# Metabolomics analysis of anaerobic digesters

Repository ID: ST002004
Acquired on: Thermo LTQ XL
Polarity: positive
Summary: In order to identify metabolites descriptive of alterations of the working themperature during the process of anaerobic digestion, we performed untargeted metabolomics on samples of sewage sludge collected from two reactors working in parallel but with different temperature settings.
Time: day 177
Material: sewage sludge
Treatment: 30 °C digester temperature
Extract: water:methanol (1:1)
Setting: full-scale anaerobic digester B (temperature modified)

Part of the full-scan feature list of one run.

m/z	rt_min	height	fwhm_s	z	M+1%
341.156	6.13	1.4e4	14	-	-
114.091	6.13	1.3e4	20	-	-
114.893	6.13	9.4e3	35	-	-
319.303	6.13	9.2e3	23	-	-
198.922	6.13	8.4e3	5	-	-
65.019	6.13	8.3e3	10	-	-
69.044	6.14	1.4e5	5	-	-
112.052	6.14	2.8e4	16	-	-
152.959	6.16	8.2e3	13	-	-
457.193	6.17	1.5e4	8	-	-
268.098	6.17	1.5e4	19	-	-
370.331	6.19	1.7e4	36	-	-
371.298	6.19	8.1e3	5	-	-
112.054	6.19	7.7e3	15	-	-
81.044	6.20	9.6e3	42	-	-
183.062	6.20	9.4e3	6	-	-
424.363	6.20	8.4e3	13	-	-
192.141	6.20	8.2e3	13	-	-
456.191	6.22	1.1e5	23	-	-
112.053	6.22	1.7e4	14	-	-
279.159	6.22	1.0e4	43	-	-
254.175	6.23	5.3e4	15	-	-
469.204	6.23	8.3e3	13	-	-
475.308	6.25	2.6e4	10	-	-
174.038	6.25	7.5e3	13	-	-
471.182	6.26	3.5e4	24	-	-
81.987	6.26	1.5e4	5	-	-
307.063	6.26	1.1e4	28	-	-
523.302	6.26	8.2e3	14	-	-
430.264	6.28	1.2e4	21	-	-
60.044	6.29	2.5e5	9	-	-
453.327	6.29	1.8e4	9	-	-
96.921	6.29	1.4e4	17	-	-
475.347	6.29	1.1e4	5	-	-
152.054	6.29	8.4e3	6	-	-
498.400	6.31	1.6e4	21	-	-
114.091	6.31	1.2e4	6	-	-
453.323	6.31	1.1e4	19	-	-
104.992	6.32	3.4e4	17	-	-
120.966	6.32	2.7e4	11	-	-
453.356	6.32	1.4e4	10	-	-
475.357	6.32	1.3e4	13	-	-
470.370	6.32	9.1e3	13	-	-
511.188	6.32	7.9e3	18	-	-
478.334	6.34	1.2e4	14	-	-
190.012	6.35	3.0e4	33	-	-
120.966	6.35	1.2e4	15	-	-
494.299	6.35	1.2e4	19	-	-
511.395	6.37	1.5e5	19	-	-
124.086	6.37	2.0e4	47	-	-
448.275	6.37	9.7e3	26	-	-
183.062	6.37	8.4e3	19	-	-
458.350	6.38	1.6e4	8	-	-
308.057	6.38	8.1e3	25	-	-
306.059	6.40	9.5e4	32	-	-
475.309	6.40	3.6e4	7	1	50
59.060	6.41	4.2e5	5	-	-
60.044	6.41	2.8e5	6	-	-
476.305	6.41	4.9e4	19	1	24
493.296	6.41	4.1e4	14	-	-
512.398	6.41	3.7e4	15	-	-
455.349	6.41	3.4e4	20	-	-
475.341	6.41	3.1e4	15	-	-
475.349	6.41	1.3e4	17	-	-
363.141	6.41	1.2e4	21	-	-
79.989	6.43	2.8e5	15	-	-
326.378	6.43	5.4e4	9	1	30
290.085	6.43	3.0e4	27	-	-
286.310	6.43	1.9e4	9	-	-
459.350	6.44	1.3e4	45	-	-
306.263	6.44	1.3e4	27	-	-
365.177	6.44	1.1e4	15	-	-
266.074	6.44	1.1e4	23	-	-
394.352	6.44	9.4e3	43	-	-
326.157	6.47	8.3e3	13	-	-
95.060	6.47	8.1e3	14	-	-
165.109	6.49	2.6e4	7	-	-
497.234	6.49	2.0e4	13	-	-
268.097	6.49	1.3e4	14	-	-
267.172	6.50	7.9e3	27	-	-
60.044	6.52	3.1e5	5	-	-
244.092	6.52	1.4e5	25	1	8
406.202	6.52	1.4e5	30	-	-
360.222	6.52	2.0e4	25	-	-
83.060	6.52	1.9e4	15	-	-
81.044	6.52	9.4e3	9	-	-
342.212	6.53	2.8e4	27	-	-
282.048	6.53	2.4e4	23	-	-
356.388	6.53	1.7e4	7	-	-
114.091	6.53	1.5e4	25	-	-
487.177	6.53	1.4e4	5	-	-
292.273	6.53	9.3e3	5	-	-
111.066	6.55	2.5e4	17	-	-
332.331	6.55	2.1e4	7	-	-
523.301	6.55	9.0e3	15	-	-
453.324	6.55	8.1e3	7	-	-
270.315	6.56	1.4e4	10	-	-
104.992	6.56	1.3e4	19	-	-
164.106	6.58	1.6e4	5	-	-
381.152	6.58	1.1e4	23	-	-
302.268	6.58	1.0e4	9	-	-
463.302	6.58	8.7e3	23	-	-
407.205	6.59	4.0e4	21	-	-
69.044	6.59	3.0e4	22	-	-
124.087	6.59	1.2e4	16	-	-
526.430	6.59	1.0e4	11	-	-
304.299	6.61	1.3e5	7	1	21
274.263	6.64	9.4e4	17	-	-
274.245	6.65	1.9e4	21	-	-
474.290	6.65	1.0e4	32	-	-
124.094	6.65	8.3e3	21	-	-
274.266	6.67	1.3e5	12	1	25
276.280	6.67	1.3e5	6	-	-
479.275	6.67	9.8e3	53	-	-
101.070	6.68	2.5e5	10	-	-
274.280	6.68	1.4e5	15	-	-
300.289	6.68	8.9e4	8	1	20
287.116	6.68	5.6e4	32	-	-
358.342	6.68	4.3e4	8	1	24
274.255	6.68	4.0e4	12	-	-
274.292	6.68	3.4e4	12	-	-
262.237	6.68	1.2e4	13	-	-
391.352	6.68	9.2e3	18	-	-
274.287	6.70	6.1e4	16	-	-
274.260	6.70	5.5e4	10	-	-
274.258	6.70	4.3e4	13	-	-
274.253	6.70	3.5e4	10	-	-
146.094	6.70	7.6e3	21	-	-
112.889	6.71	1.5e4	17	-	-
242.236	6.71	8.2e3	9	-	-
323.057	6.71	7.7e3	10	-	-
275.283	6.73	4.3e4	9	-	-
541.260	6.73	1.8e4	21	-	-
273.261	6.73	1.5e4	13	-	-
212.118	6.73	1.0e4	15	-	-
242.239	6.74	9.0e3	12	-	-
520.331	6.76	3.9e4	14	1	25
330.311	6.76	2.9e4	10	-	-
274.210	6.76	1.6e4	11	-	-
274.234	6.76	1.4e4	9	-	-
272.258	6.77	8.0e4	12	-	-
368.424	6.77	2.9e4	13	-	-
274.299	6.77	1.5e4	9	-	-
81.987	6.77	1.3e4	29	-	-
101.070	6.79	3.4e5	4	-	-
274.339	6.79	2.3e4	16	-	-
274.239	6.79	1.9e4	12	-	-
274.248	6.79	1.7e4	13	-	-
274.289	6.80	3.5e4	9	-	-
104.992	6.80	8.1e3	10	-	-
322.054	6.82	4.7e4	17	-	-
258.242	6.82	3.0e4	10	-	-
274.297	6.82	1.9e4	18	-	-
112.895	6.82	1.6e4	31	-	-
435.250	6.82	1.2e4	69	-	-
518.315	6.82	8.3e3	14	-	-
274.268	6.83	9.2e4	13	1	28
275.285	6.83	1.5e4	11	-	-
274.301	6.83	1.3e4	11	-	-
463.301	6.83	1.1e4	25	-	-
60.044	6.85	2.9e5	4	-	-
284.098	6.85	2.5e5	18	1	8
111.066	6.85	1.6e4	16	-	-
242.284	6.86	1.7e5	27	-	-
165.109	6.86	3.9e4	6	-	-
306.080	6.86	1.5e4	24	-	-
556.404	6.86	1.1e4	4	-	-
246.242	6.88	1.3e5	15	1	14
313.154	6.88	1.1e4	11	-	-
288.117	6.88	1.1e4	6	-	-
104.992	6.88	1.0e4	12	-	-
256.257	6.88	8.9e3	19	-	-
178.125	6.88	8.0e3	6	-	-
79.989	6.89	2.4e5	9	-	-
358.367	6.89	2.0e4	33	-	-
284.330	6.89	1.5e4	8	-	-
274.238	6.91	1.7e4	6	-	-
140.002	6.91	1.7e4	8	-	-
536.326	6.91	1.1e4	20	-	-
302.305	6.92	5.3e4	33	-	-
527.384	6.92	9.9e3	12	-	-
56.049	6.92	7.7e3	7	-	-
243.287	6.94	2.4e4	28	-	-
274.297	6.94	1.3e4	9	-	-
131.162	6.94	8.7e3	18	-	-
362.326	6.95	3.0e4	12	-	-
356.351	6.95	2.1e4	16	-	-
111.066	6.95	1.1e4	8	-	-
234.206	6.95	7.8e3	8	-	-
123.091	6.97	1.8e5	25	-	-
370.331	6.97	3.2e4	19	-	-
328.320	6.97	3.0e4	21	-	-
320.294	6.97	1.2e4	8	-	-
199.180	6.97	1.1e4	16	-	-
286.107	6.97	1.1e4	15	-	-
325.072	6.97	1.0e4	22	-	-
344.167	6.97	7.7e3	9	-	-
60.044	6.98	3.4e5	7	-	-
330.336	6.98	3.2e4	24	-	-
286.118	6.98	1.5e4	41	-	-
114.091	6.98	1.5e4	13	-	-
303.308	6.98	1.2e4	21	-	-
325.227	6.98	1.2e4	5	-	-
372.347	7.00	4.6e4	27	-	-
564.357	7.00	3.6e4	13	1	24
268.103	7.00	1.4e4	15	-	-
260.221	7.00	1.3e4	14	-	-
101.069	7.00	8.6e3	10	-	-
219.214	7.01	9.9e3	14	-	-
88.075	7.03	7.4e4	22	-	-
287.116	7.03	6.9e4	17	-	-
214.252	7.03	5.0e4	10	-	-
228.268	7.03	3.6e4	5	-	-
585.286	7.03	1.7e4	9	-	-
371.334	7.03	1.2e4	13	-	-
429.318	7.03	1.1e4	13	-	-
459.349	7.03	9.3e3	8	-	-
391.283	7.03	8.1e3	5	-	-
165.109	7.04	6.5e4	12	-	-
176.139	7.04	2.0e4	19	-	-
83.060	7.04	1.7e4	10	-	-
164.114	7.04	1.5e4	8	-	-
218.211	7.06	9.5e4	12	-	-
393.247	7.06	1.2e4	13	-	-
114.091	7.06	1.1e4	22	-	-
314.268	7.06	1.1e4	15	-	-
562.342	7.06	9.0e3	7	-	-
79.989	7.09	2.9e5	13	-	-
200.237	7.09	1.1e5	7	1	13
260.258	7.09	2.5e4	7	-	-
373.350	7.09	1.1e4	23	-	-
278.211	7.10	1.1e4	4	-	-
246.206	7.13	1.5e5	23	-	-
287.116	7.13	5.7e4	5	-	-
164.106	7.13	2.6e4	22	-	-
289.256	7.13	1.6e4	25	-	-
276.280	7.13	1.4e4	7	-	-
81.044	7.13	1.2e4	42	-	-
146.093	7.13	9.7e3	15	-	-
523.301	7.13	9.4e3	7	-	-
165.109	7.15	6.9e4	8	-	-
258.278	7.15	2.5e4	23	-	-
316.196	7.15	1.1e4	13	-	-
112.896	7.15	1.1e4	8	-	-
60.044	7.16	3.7e5	9	-	-
186.221	7.16	1.2e5	6	1	9
164.108	7.16	3.4e4	10	-	-
230.254	7.16	3.2e4	5	-	-
81.987	7.16	1.8e4	29	-	-
194.606	7.16	8.8e3	12	-	-
382.027	7.16	8.8e3	14	-	-
230.252	7.18	3.7e4	7	-	-
302.268	7.18	1.1e4	6	-	-
288.253	7.19	1.3e5	16	-	-
334.294	7.19	6.2e4	8	-	-
164.115	7.19	1.4e4	13	-	-
580.352	7.19	1.2e4	24	-	-
231.244	7.19	8.9e3	9	-	-
325.071	7.19	8.9e3	10	-	-
719.462	7.19	7.9e3	6	-	-
191.128	7.21	1.3e4	20	-	-
124.094	7.21	9.7e3	42	-	-
321.151	7.22	1.5e4	27	-	-
403.230	7.24	1.2e4	16	-	-
60.044	7.25	4.1e5	5	1	1
298.185	7.25	4.0e4	26	-	-
274.237	7.25	1.7e4	28	-	-
337.125	7.25	1.1e4	29	-	-
303.141	7.25	9.7e3	11	-	-
364.090	7.25	8.6e3	6	-	-
64.015	7.27	2.0e5	30	-	-
608.383	7.27	4.2e4	12	-	-
102.074	7.27	2.0e4	30	-	-
306.263	7.27	1.4e4	37	-	-
601.281	7.27	7.7e3	7	-	-
394.352	7.27	7.6e3	17	-	-
130.158	7.28	3.9e5	12	1	5
629.313	7.28	2.1e4	12	-	-
407.205	7.28	9.6e3	16	-	-
120.966	7.30	1.4e4	5	-	-
202.216	7.30	1.3e4	10	-	-
165.109	7.33	7.5e4	8	-	-
104.992	7.33	1.6e4	34	-	-
60.044	7.34	3.9e5	9	-	-
64.015	7.34	2.4e5	11	-	-
88.075	7.34	6.2e4	8	-	-
286.118	7.34	1.7e4	4	-	-
230.242	7.34	1.1e4	4	-	-
376.226	7.34	1.0e4	13	-	-
459.349	7.34	8.5e3	13	-	-
178.125	7.34	8.3e3	28	-	-
146.980	7.34	8.3e3	12	-	-
720.470	7.34	8.0e3	6	-	-
268.097	7.35	1.9e4	19	-	-
165.109	7.37	8.3e4	9	-	-
279.169	7.40	7.1e4	20	-	-
164.107	7.40	3.6e4	12	-	-
414.320	7.40	2.8e4	52	-	-
704.500	7.40	1.9e4	12	-	-
286.108	7.40	1.7e4	7	-	-
463.302	7.40	1.3e4	12	-	-
329.149	7.40	1.3e4	12	-	-
260.221	7.40	1.1e4	39	-	-
737.564	7.41	1.2e5	37	-	-
345.187	7.41	2.0e4	17	-	-
739.571	7.41	1.4e4	35	-	-
360.235	7.43	1.6e5	15	-	-
360.737	7.43	2.8e4	10	-	-
361.730	7.43	2.7e4	8	-	-
146.093	7.43	1.9e4	20	-	-
399.357	7.43	1.5e4	8	-	-
105.042	7.43	9.9e3	46	-	-
717.466	7.44	3.5e5	12	1	33
319.115	7.44	5.0e4	21	-	-
753.434	7.44	4.3e4	20	-	-
268.097	7.44	2.8e4	10	-	-
652.410	7.44	2.4e4	17	-	-
66.149	7.44	1.3e4	50	-	-
391.284	7.44	1.2e4	6	-	-
546.398	7.44	1.2e4	41	-	-
382.027	7.44	9.3e3	9	-	-
503.376	7.44	8.1e3	11	-	-
340.259	7.46	9.8e4	8	2	50
265.154	7.46	2.8e4	11	-	-
268.102	7.46	1.4e4	20	-	-
194.608	7.46	9.4e3	20	-	-
361.229	7.47	5.0e4	12	-	-
698.483	7.47	3.3e4	6	2	45
280.173	7.47	1.6e4	20	-	-
755.431	7.47	1.6e4	19	-	-
780.453	7.47	1.2e4	10	-	-
297.126	7.47	1.1e4	20	-	-
81.987	7.47	9.0e3	10	-	-
359.221	7.49	1.9e4	12	-	-
378.238	7.49	1.8e4	11	-	-
232.190	7.49	9.0e3	17	-	-
262.201	7.50	1.3e4	32	-	-
96.921	7.50	1.3e4	71	-	-
207.158	7.50	1.2e4	47	-	-
123.091	7.52	2.5e5	25	-	-
754.438	7.52	2.1e4	12	-	-
673.340	7.52	1.3e4	16	-	-
112.895	7.53	1.6e4	18	-	-
358.269	7.55	2.6e4	12	-	-
197.164	7.55	1.2e4	12	-	-
286.119	7.56	2.3e4	22	-	-
286.105	7.56	1.3e4	23	-	-
204.141	7.58	1.0e4	27	-	-
165.109	7.59	8.9e4	7	-	-
164.102	7.59	1.6e4	24	-	-
479.278	7.59	1.1e4	13	-	-
289.112	7.59	9.1e3	7	-	-
738.568	7.61	5.1e4	34	-	-
704.501	7.61	1.1e4	9	-	-
696.437	7.62	1.5e4	20	-	-
378.321	7.62	1.3e4	12	-	-
717.365	7.62	9.0e3	10	-	-
60.044	7.64	4.0e5	10	-	-
155.153	7.64	3.3e4	22	-	-
146.979	7.64	1.3e4	8	-	-
289.096	7.65	2.1e4	7	-	-
318.180	7.65	1.3e4	22	-	-
380.254	7.67	8.0e3	4	-	-
459.350	7.68	7.6e3	22	-	-
120.966	7.70	2.3e4	38	-	-
124.086	7.70	1.0e4	22	-	-
281.116	7.70	7.8e3	8	-	-
246.206	7.71	1.7e5	26	1	10
336.191	7.71	1.1e4	20	-	-
366.201	7.71	9.5e3	8	-	-
79.989	7.73	3.9e5	16	-	-
161.107	7.73	4.2e4	6	-	-
144.080	7.73	2.4e4	6	-	-
122.096	7.73	1.6e4	11	-	-
104.992	7.73	1.4e4	13	-	-
364.090	7.73	1.2e4	5	-	-
679.489	7.73	7.9e3	12	-	-
64.015	7.74	2.6e5	4	-	-
164.113	7.74	4.0e4	8	-	-
164.140	7.74	1.1e4	27	-	-
122.096	7.74	1.1e4	10	-	-
96.921	7.74	9.4e3	22	-	-
246.242	7.74	7.7e3	10	-	-
286.108	7.76	2.5e4	7	-	-
286.106	7.76	1.6e4	15	-	-
123.094	7.76	1.1e4	4	-	-
164.098	7.76	9.2e3	6	-	-
261.130	7.76	7.7e3	11	-	-
64.015	7.77	2.9e5	9	-	-
370.179	7.77	1.2e4	9	-	-
378.321	7.77	1.0e4	5	-	-
370.331	7.77	9.2e3	17	-	-
171.149	7.79	4.7e4	4	1	15
389.713	7.79	1.5e4	7	-	-
112.895	7.79	1.5e4	27	-	-
382.028	7.79	1.0e4	13	-	-
82.970	7.79	8.0e3	27	-	-
345.257	7.79	7.6e3	6	-	-
165.109	7.80	1.4e5	11	1	8
379.248	7.80	2.3e4	7	2	36
